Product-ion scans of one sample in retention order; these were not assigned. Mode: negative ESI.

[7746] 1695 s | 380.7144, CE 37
No.	M/Z	Height
1	126.9050	100
2	380.7148	10

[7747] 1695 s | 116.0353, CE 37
No.	M/Z	Height
1	89.0144	100
2	72.5573	10
3	103.8581	9
4	96.2575	9

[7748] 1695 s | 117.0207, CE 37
No.	M/Z	Height
1	117.0205	100
2	73.0294	85
3	90.0098	15
4	99.0089	9
5	64.9667	6

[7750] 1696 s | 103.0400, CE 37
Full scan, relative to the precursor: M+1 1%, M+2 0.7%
No.	M/Z	Height
1	59.0137	100
2	103.0403	8
3	77.6748	5
4	72.5546	5
5	69.2494	4
6	64.7448	4
7	66.2341	4
8	57.4829	4

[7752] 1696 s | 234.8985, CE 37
No.	M/Z	Height
1	126.9052	100
2	85.0046	21
3	97.5481	6
4	208.1642	5
5	65.4105	4

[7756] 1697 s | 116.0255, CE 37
No.	M/Z	Height
1	116.0256	100
2	89.0146	75
3	72.6198	8
4	85.2860	7

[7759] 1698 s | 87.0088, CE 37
No.	M/Z	Height
1	72.4661	100
2	82.0239	79
3	68.3758	66

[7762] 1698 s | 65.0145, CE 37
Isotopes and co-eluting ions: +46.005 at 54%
No.	M/Z	Height
1	65.0145	100
2	58.4793	1
3	62.9191	1
4	53.0350	1

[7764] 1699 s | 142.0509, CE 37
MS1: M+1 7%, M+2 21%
No.	M/Z	Height
1	104.8161	100
2	68.4897	82
3	102.2083	80
4	62.0899	76
5	81.8322	76

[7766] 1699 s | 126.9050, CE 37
No.	M/Z	Height
1	126.9050	100

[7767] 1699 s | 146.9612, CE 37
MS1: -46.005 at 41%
No.	M/Z	Height
1	71.1948	100
2	71.1908	70
3	51.7452	30
4	93.4315	29
5	66.0965	27
6	76.1496	26
7	97.2081	25
8	50.8137	24

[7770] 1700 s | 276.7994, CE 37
No.	M/Z	Height
1	126.9051	100
2	276.7995	85

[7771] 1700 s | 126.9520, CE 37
No.	M/Z	Height
1	126.9051	100

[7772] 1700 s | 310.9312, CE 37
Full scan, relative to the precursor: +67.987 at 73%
No.	M/Z	Height
1	174.9565	100
2	146.9613	47
3	126.9049	12
4	89.8672	8
5	149.8357	8
6	78.1049	8

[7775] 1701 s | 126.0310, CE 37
No.	M/Z	Height
1	126.0312	100
2	72.3602	29
3	56.3748	17
4	62.2601	16
5	63.6939	15
6	104.1314	15
7	72.4208	14
8	118.3977	14

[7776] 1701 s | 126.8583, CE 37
No.	M/Z	Height
1	126.9052	100

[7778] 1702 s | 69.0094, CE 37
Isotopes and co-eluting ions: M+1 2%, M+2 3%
No.	M/Z	Height
1	69.0094	100
2	51.4623	4
3	50.7942	3
4	56.4109	3
5	65.0747	3

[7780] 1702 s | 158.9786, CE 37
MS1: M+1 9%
No.	M/Z	Height
1	130.9840	100
2	102.9887	37
3	73.0058	10
4	67.9470	9
5	108.8875	9
6	59.0258	8
7	78.9153	8
8	78.9012	8
9	70.0568	8

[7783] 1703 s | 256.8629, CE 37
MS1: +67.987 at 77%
No.	M/Z	Height
1	126.9051	100
2	70.7675	20
3	86.1886	3
4	83.6538	2
5	64.8428	2
6	74.6196	2

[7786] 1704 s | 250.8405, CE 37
No.	M/Z	Height
1	100.9461	100
2	250.8403	16
3	126.9052	11

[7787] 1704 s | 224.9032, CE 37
No.	M/Z	Height
1	126.9052	100
2	71.6972	6
3	71.3711	2

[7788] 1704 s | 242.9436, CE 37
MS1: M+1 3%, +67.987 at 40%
No.	M/Z	Height
1	174.9561	100
2	146.9612	43
3	118.9665	16
4	128.9974	8
5	205.2010	4
6	50.9881	3

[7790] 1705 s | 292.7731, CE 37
No.	M/Z	Height
1	126.9052	100
2	292.7738	31
3	263.2323	2
4	266.8185	2

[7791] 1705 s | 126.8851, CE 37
No.	M/Z	Height
1	126.9051	100
2	127.0481	1

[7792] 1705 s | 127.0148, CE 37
No.	M/Z	Height
1	126.9051	100
2	127.0490	1

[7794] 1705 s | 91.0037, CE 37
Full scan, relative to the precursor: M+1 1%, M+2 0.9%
No.	M/Z	Height
1	73.6627	100
2	87.0865	91
3	71.1293	91

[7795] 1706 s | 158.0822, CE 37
No.	M/Z	Height
1	72.0455	100
2	72.5126	34
3	100.5513	21
4	110.6047	19
5	126.0670	18
6	107.6986	18
7	84.6377	17
8	62.1661	17

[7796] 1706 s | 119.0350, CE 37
No.	M/Z	Height
1	119.0362	100
2	75.0087	25
3	72.9930	24
4	108.8955	20

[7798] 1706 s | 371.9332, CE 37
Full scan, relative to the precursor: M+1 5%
No.	M/Z	Height
1	126.9051	100

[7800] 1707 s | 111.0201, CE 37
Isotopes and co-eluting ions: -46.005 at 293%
No.	M/Z	Height
1	111.0197	100
2	50.8003	72
3	91.2825	68
4	65.4106	65
5	57.5943	61
6	60.3447	61
7	52.4800	53

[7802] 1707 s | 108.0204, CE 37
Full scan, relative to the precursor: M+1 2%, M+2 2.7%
No.	M/Z	Height
1	90.0101	100
2	67.4535	14
3	84.0143	12

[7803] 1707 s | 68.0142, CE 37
No.	M/Z	Height
1	68.0141	100
2	50.0033	83
3	60.8653	3

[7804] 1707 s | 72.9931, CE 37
No.	M/Z	Height
1	72.9931	100
2	57.9634	43
3	66.8078	42
4	53.1587	40

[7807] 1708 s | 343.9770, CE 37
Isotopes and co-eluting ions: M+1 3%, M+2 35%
No.	M/Z	Height
1	98.9490	100
2	177.8725	12
3	193.7089	11
4	55.2386	11

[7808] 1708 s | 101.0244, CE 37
No.	M/Z	Height
1	84.9512	100

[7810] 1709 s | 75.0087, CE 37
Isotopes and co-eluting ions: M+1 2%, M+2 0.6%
No.	M/Z	Height
1	75.0087	100
2	72.9930	7

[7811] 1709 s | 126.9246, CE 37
No.	M/Z	Height
1	126.9051	100
2	127.0498	1

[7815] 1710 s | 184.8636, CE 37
No.	M/Z	Height
1	126.9050	100
2	184.8631	33
3	72.7385	9
4	141.7480	7
5	76.5818	7
6	83.7161	6
7	109.9335	6
8	171.2352	6
9	143.2664	6
10	55.5196	6
11	53.3810	5

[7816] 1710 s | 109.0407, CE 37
No.	M/Z	Height
1	67.0301	100
2	109.0407	25
3	93.9718	16
4	70.2243	15
5	57.6699	14

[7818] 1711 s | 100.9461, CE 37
No.	M/Z	Height
1	100.9461	100
2	84.9512	4

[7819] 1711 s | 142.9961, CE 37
No.	M/Z	Height
1	75.0088	100
2	73.0113	17

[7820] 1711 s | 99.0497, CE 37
No.	M/Z	Height
1	82.9542	100

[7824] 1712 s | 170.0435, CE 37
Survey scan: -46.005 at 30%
No.	M/Z	Height
1	102.0561	100
2	143.0362	7
3	85.5911	6
4	167.7997	6

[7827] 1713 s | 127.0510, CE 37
No.	M/Z	Height
1	126.9051	100
2	127.0499	1

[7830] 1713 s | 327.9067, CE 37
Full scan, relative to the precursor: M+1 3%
No.	M/Z	Height
1	126.9051	100

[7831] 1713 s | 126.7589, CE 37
No.	M/Z	Height
1	126.9051	100
2	127.0497	1

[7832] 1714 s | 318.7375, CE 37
No.	M/Z	Height
1	318.7378	100
2	126.9051	19
3	272.7521	2
4	126.8369	2

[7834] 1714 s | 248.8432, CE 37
No.	M/Z	Height
1	98.9491	100
2	248.8436	19
3	126.9051	11
4	112.9859	3

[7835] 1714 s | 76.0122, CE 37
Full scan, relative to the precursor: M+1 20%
No.	M/Z	Height
1	76.0121	100
2	71.6504	19
3	73.2141	10
4	60.7814	10
5	56.4267	9
6	52.2927	9

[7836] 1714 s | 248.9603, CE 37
No.	M/Z	Height
1	98.9491	100
2	126.9051	10
3	112.9859	2

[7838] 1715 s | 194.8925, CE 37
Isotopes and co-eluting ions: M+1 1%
No.	M/Z	Height
1	126.9051	100
2	194.8926	4

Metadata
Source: Mus musculus
MS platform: Thermo Q Exactive Plus Orbitrap
Genotype: GLS2 knockout
Time: 60 min after glutamine
Material: primary hepatocytes
Treatment: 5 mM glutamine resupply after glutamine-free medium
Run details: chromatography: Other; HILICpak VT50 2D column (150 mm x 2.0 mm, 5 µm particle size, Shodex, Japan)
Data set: GLS2KO vs WT mouse hepatocytes
